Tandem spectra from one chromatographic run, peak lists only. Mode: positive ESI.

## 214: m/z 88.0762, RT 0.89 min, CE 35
strong (>30%): 70.066 88.076
medium (5-30%): 71.050
weak (<5%): 56.917 60.018

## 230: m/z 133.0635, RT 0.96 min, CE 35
strong (>30%): 57.172 61.731 66.839 69.754 72.708 72.740 72.773 86.878 88.022 89.771

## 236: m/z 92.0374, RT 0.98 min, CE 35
strong (>30%): 52.019
medium (5-30%): 61.982 65.027 66.022 66.087 92.037

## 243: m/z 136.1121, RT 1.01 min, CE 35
strong (>30%): 136.112
weak (<5%): 121.089

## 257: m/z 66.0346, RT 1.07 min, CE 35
strong (>30%): 66.035
weak (<5%): 52.886 56.196 59.556 61.596 63.967

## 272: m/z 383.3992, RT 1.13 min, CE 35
strong (>30%): 193.134 218.008
medium (5-30%): 72.008 107.898 121.029 127.090 128.954 145.086 148.055 218.956

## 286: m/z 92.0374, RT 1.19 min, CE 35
strong (>30%): 52.019
medium (5-30%): 60.979 65.027 92.037

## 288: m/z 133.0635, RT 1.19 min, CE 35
strong (>30%): 52.944 78.885 88.022

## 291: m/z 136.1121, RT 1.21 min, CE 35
strong (>30%): 136.112
weak (<5%): 121.089

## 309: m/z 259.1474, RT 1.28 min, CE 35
strong (>30%): 57.071 121.101 133.101 161.096 189.164 199.148 217.159 217.769 217.781 231.175

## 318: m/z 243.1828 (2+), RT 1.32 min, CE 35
strong (>30%): 102.092 123.117 226.180 243.183 302.196
medium (5-30%): 62.061 81.070 193.139 202.107 345.238

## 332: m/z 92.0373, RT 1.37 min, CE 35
strong (>30%): 52.019
medium (5-30%): 57.909 61.973 65.027 70.037 72.957 73.020 73.022 92.038

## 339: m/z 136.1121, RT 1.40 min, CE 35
strong (>30%): 136.112
weak (<5%): 121.089

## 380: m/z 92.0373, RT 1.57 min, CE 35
strong (>30%): 52.019
medium (5-30%): 65.027 66.022 92.038

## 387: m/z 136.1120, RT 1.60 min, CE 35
strong (>30%): 136.112
weak (<5%): 121.089

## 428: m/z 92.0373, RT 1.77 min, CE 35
strong (>30%): 52.019
medium (5-30%): 60.970 65.027 66.022 92.037

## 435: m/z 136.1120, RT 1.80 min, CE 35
strong (>30%): 136.112
weak (<5%): 121.089

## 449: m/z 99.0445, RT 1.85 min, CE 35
strong (>30%): 55.019 58.066 99.044

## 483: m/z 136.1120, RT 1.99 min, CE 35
strong (>30%): 136.112
weak (<5%): 121.089

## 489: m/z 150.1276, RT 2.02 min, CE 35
strong (>30%): 150.128
weak (<5%): 135.104

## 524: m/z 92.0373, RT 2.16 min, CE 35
strong (>30%): 52.019
medium (5-30%): 65.027 66.022 70.954 73.058 92.037

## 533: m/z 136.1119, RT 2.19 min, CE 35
strong (>30%): 136.112
weak (<5%): 121.089

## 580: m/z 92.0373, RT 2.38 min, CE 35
strong (>30%): 52.019
medium (5-30%): 65.027 66.022 67.015 69.946 92.037

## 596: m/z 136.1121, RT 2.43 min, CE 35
strong (>30%): 136.112
weak (<5%): 121.089

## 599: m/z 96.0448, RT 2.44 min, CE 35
strong (>30%): 96.045
weak (<5%): 68.050

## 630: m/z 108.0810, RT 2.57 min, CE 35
strong (>30%): 108.081
weak (<5%): 57.056

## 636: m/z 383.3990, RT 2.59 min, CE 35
strong (>30%): 193.133 313.176
medium (5-30%): 62.957 151.893 344.834 365.207 375.401

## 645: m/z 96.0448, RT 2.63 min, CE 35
strong (>30%): 96.045
weak (<5%): 68.050

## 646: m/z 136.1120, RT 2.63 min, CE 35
strong (>30%): 136.112
weak (<5%): 121.089

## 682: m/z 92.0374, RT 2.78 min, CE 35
strong (>30%): 52.019
medium (5-30%): 65.027 66.748 67.673 72.487 72.597 72.729 75.726 92.037

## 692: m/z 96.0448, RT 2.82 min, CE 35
strong (>30%): 96.045
weak (<5%): 68.050

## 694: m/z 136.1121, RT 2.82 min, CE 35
strong (>30%): 136.112
weak (<5%): 121.089

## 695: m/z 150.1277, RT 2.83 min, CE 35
strong (>30%): 150.128
weak (<5%): 135.104

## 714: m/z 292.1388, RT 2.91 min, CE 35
strong (>30%): 64.005 83.029 88.966 130.048 142.180 234.077 237.914

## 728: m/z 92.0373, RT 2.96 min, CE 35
strong (>30%): 52.019
medium (5-30%): 58.919 65.027 73.036 92.037

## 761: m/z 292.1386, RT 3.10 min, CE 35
strong (>30%): 128.954 144.116 234.077 245.839 270.137

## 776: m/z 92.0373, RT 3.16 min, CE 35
strong (>30%): 52.019
medium (5-30%): 65.027 69.031 73.036 73.041 73.094 87.958 92.037

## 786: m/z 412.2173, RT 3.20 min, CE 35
strong (>30%): 81.070 95.086 114.092 123.081 126.983 141.091 184.073 197.117 215.128 262.008

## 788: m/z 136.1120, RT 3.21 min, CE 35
strong (>30%): 136.112
weak (<5%): 121.089

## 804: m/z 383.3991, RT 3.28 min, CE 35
strong (>30%): 193.134 313.176
medium (5-30%): 57.083 57.929 61.981 134.958 150.136 202.049 259.107 268.290

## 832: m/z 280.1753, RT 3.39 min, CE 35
strong (>30%): 214.881
medium (5-30%): 75.039 110.092 121.023 149.023 150.026 173.204

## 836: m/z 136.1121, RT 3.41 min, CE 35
strong (>30%): 136.112
weak (<5%): 121.089

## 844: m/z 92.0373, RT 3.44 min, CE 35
strong (>30%): 52.019
medium (5-30%): 62.023 65.027 66.022 92.037

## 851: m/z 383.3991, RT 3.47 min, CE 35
strong (>30%): 193.133 219.036
medium (5-30%): 56.967 72.049 121.066 165.139 219.024 313.176 322.190 365.206

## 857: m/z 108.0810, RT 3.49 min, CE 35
strong (>30%): 108.081
weak (<5%): 64.890 69.896

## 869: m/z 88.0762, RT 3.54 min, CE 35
strong (>30%): 70.066 88.076
medium (5-30%): 71.050
weak (<5%): 56.050

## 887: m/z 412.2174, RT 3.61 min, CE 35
strong (>30%): 73.962 95.099 114.091 134.138 184.074 258.106 301.998 361.185 371.161 378.290

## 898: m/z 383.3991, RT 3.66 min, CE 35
strong (>30%): 187.096 193.133 216.850 313.176
medium (5-30%): 100.086 128.144 154.976 186.938 221.096 301.997

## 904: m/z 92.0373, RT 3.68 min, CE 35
strong (>30%): 52.019
medium (5-30%): 56.164 65.027 68.312 72.578 73.222 75.761 82.699 83.160 92.037

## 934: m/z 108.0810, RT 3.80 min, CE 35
strong (>30%): 108.081
weak (<5%): 67.055

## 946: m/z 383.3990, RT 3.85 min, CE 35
strong (>30%): 193.133 218.901 313.176
medium (5-30%): 68.985 82.877 85.066 99.108 145.086 187.097 365.207

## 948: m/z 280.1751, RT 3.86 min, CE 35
strong (>30%): 56.953 62.982 72.081 99.108 120.081 149.024 150.027 239.139 262.038

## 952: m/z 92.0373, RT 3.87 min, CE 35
strong (>30%): 52.019
medium (5-30%): 53.991 65.027 92.038

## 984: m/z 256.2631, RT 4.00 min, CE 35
strong (>30%): 256.263
medium (5-30%): 57.071 88.076
weak (<5%): 69.070 95.086 102.092 172.171 184.075 202.795 239.138

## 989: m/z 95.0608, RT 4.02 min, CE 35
strong (>30%): 72.029 95.061
medium (5-30%): 53.998 54.035 67.055 68.050

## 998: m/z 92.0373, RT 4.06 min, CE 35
strong (>30%): 52.019
medium (5-30%): 65.027 69.989 92.037

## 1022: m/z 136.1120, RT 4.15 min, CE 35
strong (>30%): 136.112
weak (<5%): 121.089

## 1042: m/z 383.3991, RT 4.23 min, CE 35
strong (>30%): 193.134 219.035
medium (5-30%): 67.055 129.044 165.138 187.096 188.127 313.176 357.859 365.206

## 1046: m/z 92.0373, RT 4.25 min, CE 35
strong (>30%): 52.019
medium (5-30%): 65.027 66.099 72.994 92.037

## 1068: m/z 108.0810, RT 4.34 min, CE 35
strong (>30%): 108.081
weak (<5%): 108.058

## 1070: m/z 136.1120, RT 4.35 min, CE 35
strong (>30%): 136.112
weak (<5%): 121.089

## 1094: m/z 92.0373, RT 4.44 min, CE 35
strong (>30%): 52.019
medium (5-30%): 65.027 72.993 92.037

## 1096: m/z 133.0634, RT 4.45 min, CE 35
strong (>30%): 78.935 103.022 105.070 129.901 133.064

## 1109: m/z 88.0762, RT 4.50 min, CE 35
strong (>30%): 70.066 88.076
weak (<5%): 71.050

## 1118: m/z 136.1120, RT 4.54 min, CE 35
strong (>30%): 136.112
weak (<5%): 121.089

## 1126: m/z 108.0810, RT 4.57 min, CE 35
strong (>30%): 108.081
weak (<5%): 63.915 64.904

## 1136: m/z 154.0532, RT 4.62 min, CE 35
strong (>30%): 58.066 154.053
medium (5-30%): 72.081
weak (<5%): 59.074 109.065 126.092 136.076

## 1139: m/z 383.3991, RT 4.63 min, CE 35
strong (>30%): 193.134 218.747 313.176
medium (5-30%): 67.055 83.963 131.995 187.096 218.759 293.731 364.866

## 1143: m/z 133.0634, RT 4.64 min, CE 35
strong (>30%): 70.034 86.879 91.054 105.070

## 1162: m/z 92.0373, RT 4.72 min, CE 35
strong (>30%): 52.019
medium (5-30%): 65.027 79.979 86.083 92.037

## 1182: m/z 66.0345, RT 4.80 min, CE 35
strong (>30%): 66.035
weak (<5%): 51.475 61.411 63.788

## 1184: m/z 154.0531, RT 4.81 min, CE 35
strong (>30%): 58.066 154.053
medium (5-30%): 72.081
weak (<5%): 59.074 108.081 109.065 126.092 136.076

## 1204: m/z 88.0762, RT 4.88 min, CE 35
strong (>30%): 70.066 88.076
medium (5-30%): 71.050
weak (<5%): 52.055

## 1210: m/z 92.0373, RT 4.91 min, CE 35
strong (>30%): 52.019
medium (5-30%): 65.027 66.022 92.037

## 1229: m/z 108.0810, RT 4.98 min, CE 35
strong (>30%): 108.081
weak (<5%): 67.055 71.931

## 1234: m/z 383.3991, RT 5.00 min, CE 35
strong (>30%): 193.134 217.076 217.088 313.176
medium (5-30%): 165.139 270.933 332.966 356.872 364.866 371.030

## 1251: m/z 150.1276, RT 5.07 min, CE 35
strong (>30%): 150.128
weak (<5%): 135.104

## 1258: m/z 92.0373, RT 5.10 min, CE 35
strong (>30%): 52.019
medium (5-30%): 61.905 65.027 66.022 92.037

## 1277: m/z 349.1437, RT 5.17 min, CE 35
strong (>30%): 136.062 218.263 218.276 270.880
medium (5-30%): 114.839 186.212 195.197

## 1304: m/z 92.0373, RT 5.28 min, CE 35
strong (>30%): 52.019
medium (5-30%): 65.027 66.022 72.039 92.037

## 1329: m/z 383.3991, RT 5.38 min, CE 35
strong (>30%): 193.134 313.176
medium (5-30%): 107.967 145.086 158.889 165.139 210.185 365.208

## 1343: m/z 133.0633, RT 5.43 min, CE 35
strong (>30%): 58.925 63.888 79.012 79.091 110.060 116.918 126.006 133.064

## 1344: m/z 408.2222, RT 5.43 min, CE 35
strong (>30%): 63.912 63.972 67.024 72.899 99.855 112.921 282.245

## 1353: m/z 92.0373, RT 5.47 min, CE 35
strong (>30%): 52.019
medium (5-30%): 65.027 66.022 92.038

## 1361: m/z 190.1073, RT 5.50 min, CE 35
strong (>30%): 98.061 116.071
medium (5-30%): 131.057 175.078 190.109
weak (<5%): 70.066 149.024 154.087 172.097

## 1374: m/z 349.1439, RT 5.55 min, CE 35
strong (>30%): 81.070 158.095 226.797 235.288 257.833 273.925 341.681

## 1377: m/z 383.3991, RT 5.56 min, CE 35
strong (>30%): 193.133 219.131
medium (5-30%): 65.993 139.865 145.086 196.169 214.895 313.175 340.012 365.207

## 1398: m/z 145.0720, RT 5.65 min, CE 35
strong (>30%): 145.072
medium (5-30%): 100.079 101.055 101.061 121.966
weak (<5%): 62.930 100.086 102.059 130.053 130.060

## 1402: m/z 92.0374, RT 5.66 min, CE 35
strong (>30%): 52.019
medium (5-30%): 57.028 63.907 65.027 92.037

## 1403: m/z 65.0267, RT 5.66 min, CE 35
strong (>30%): 52.234 53.412 54.550 58.156 61.310 65.027

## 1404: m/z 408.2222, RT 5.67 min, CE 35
strong (>30%): 70.013 89.060 120.081 322.911 365.664 387.778

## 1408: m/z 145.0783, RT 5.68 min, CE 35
strong (>30%): 145.078
medium (5-30%): 100.079 100.086 101.055 101.062 102.059 121.966
weak (<5%): 101.083 130.053 130.059

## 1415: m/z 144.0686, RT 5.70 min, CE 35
strong (>30%): 144.069
weak (<5%): 99.076 99.082 100.052 100.058 100.079 101.055 101.061 129.050 129.056

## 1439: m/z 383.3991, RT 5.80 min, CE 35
strong (>30%): 193.134 218.848 313.176
medium (5-30%): 59.971 135.175 165.139 234.077 306.034 369.029 369.174

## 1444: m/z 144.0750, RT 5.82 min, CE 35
strong (>30%): 144.075
medium (5-30%): 99.076 99.082 100.052 100.058 101.055
weak (<5%): 100.079 101.061 129.050 129.056

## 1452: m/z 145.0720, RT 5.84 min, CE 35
strong (>30%): 145.072
medium (5-30%): 100.079 101.055
weak (<5%): 100.086 101.061 101.083 102.059 121.966 130.053 130.060

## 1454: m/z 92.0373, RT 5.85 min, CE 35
strong (>30%): 52.019
medium (5-30%): 59.892 61.936 62.057 64.948 65.027 66.022 72.946 72.953 92.037

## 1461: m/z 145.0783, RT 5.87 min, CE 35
strong (>30%): 145.078
medium (5-30%): 100.079 100.086 101.055 101.061 102.059 130.053
weak (<5%): 101.083 121.966 130.059

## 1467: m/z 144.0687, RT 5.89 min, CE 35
strong (>30%): 144.069
weak (<5%): 99.076 99.082 100.052 100.058 100.079 101.055 101.061 129.050 129.056

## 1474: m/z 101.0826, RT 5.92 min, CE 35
strong (>30%): 101.083
weak (<5%): 59.061 66.905

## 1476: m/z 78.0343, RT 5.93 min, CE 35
strong (>30%): 51.024 78.034
medium (5-30%): 55.765 72.693 75.956

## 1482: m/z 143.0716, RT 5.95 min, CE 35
strong (>30%): 143.072
medium (5-30%): 98.073 99.049 99.076 100.052 128.047
weak (<5%): 98.079 99.055 100.058 129.050

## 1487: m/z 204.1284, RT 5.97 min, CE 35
strong (>30%): 146.075
medium (5-30%): 59.061 138.055
weak (<5%): 126.055 144.066 168.065

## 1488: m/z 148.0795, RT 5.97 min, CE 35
strong (>30%): 148.080
medium (5-30%): 101.083 102.059
weak (<5%): 100.042 123.964 130.029 131.057 133.061

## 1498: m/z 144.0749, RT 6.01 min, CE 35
strong (>30%): 144.075
medium (5-30%): 99.076 99.082 100.052 100.058 101.055
weak (<5%): 100.079 101.061 129.050 129.056

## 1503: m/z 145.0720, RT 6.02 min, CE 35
strong (>30%): 145.072
medium (5-30%): 101.055
weak (<5%): 100.079 100.085 101.061 101.083 102.059 121.966 130.053 130.059

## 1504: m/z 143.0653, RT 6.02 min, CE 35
strong (>30%): 143.066
medium (5-30%): 100.052
weak (<5%): 98.073 98.079 99.049 99.076 100.058 101.055 128.047 129.050

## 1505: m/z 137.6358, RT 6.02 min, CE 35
strong (>30%): 94.066 96.045 124.039

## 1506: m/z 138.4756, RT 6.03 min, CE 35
strong (>30%): 94.066 96.045 124.039
medium (5-30%): 78.034

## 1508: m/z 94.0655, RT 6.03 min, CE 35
strong (>30%): 94.066
medium (5-30%): 71.030
weak (<5%): 80.035 82.538

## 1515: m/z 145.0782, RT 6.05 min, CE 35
strong (>30%): 145.078
medium (5-30%): 100.079 100.085 101.055 101.061 130.053
weak (<5%): 101.083 102.059 130.059 131.057

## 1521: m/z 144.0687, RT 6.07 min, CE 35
strong (>30%): 144.069
medium (5-30%): 101.055
weak (<5%): 99.076 100.058 100.079 102.059 129.050 130.053

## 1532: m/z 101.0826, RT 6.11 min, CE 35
strong (>30%): 101.083
weak (<5%): 59.061 72.072

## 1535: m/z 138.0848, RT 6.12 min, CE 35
strong (>30%): 94.066 96.045 124.039
medium (5-30%): 78.034

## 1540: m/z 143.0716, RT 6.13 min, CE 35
strong (>30%): 143.072
medium (5-30%): 98.073 99.049 99.055 99.076 100.052 128.046 129.050
weak (<5%): 98.079 100.058

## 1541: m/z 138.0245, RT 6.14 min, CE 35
strong (>30%): 94.066 96.045 124.039
medium (5-30%): 78.034

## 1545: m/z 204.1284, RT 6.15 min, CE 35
strong (>30%): 146.075
medium (5-30%): 59.061
weak (<5%): 138.055

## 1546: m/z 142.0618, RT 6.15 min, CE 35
strong (>30%): 142.062
weak (<5%): 97.069 98.045 98.073 98.079 99.049 99.055 100.052 127.043 128.047

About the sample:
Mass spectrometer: Q Exactive
Setting: Puget Sound seawater, 8 m depth, summer
Latitude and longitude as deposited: 48.15 N, 123.01 W
Dose: 90 nM
Treatment: 13C7,15N-labelled homarine
Material: marine particulate matter on filter
Time: 96 hours
Method: HILIC positive mode DDA
Study: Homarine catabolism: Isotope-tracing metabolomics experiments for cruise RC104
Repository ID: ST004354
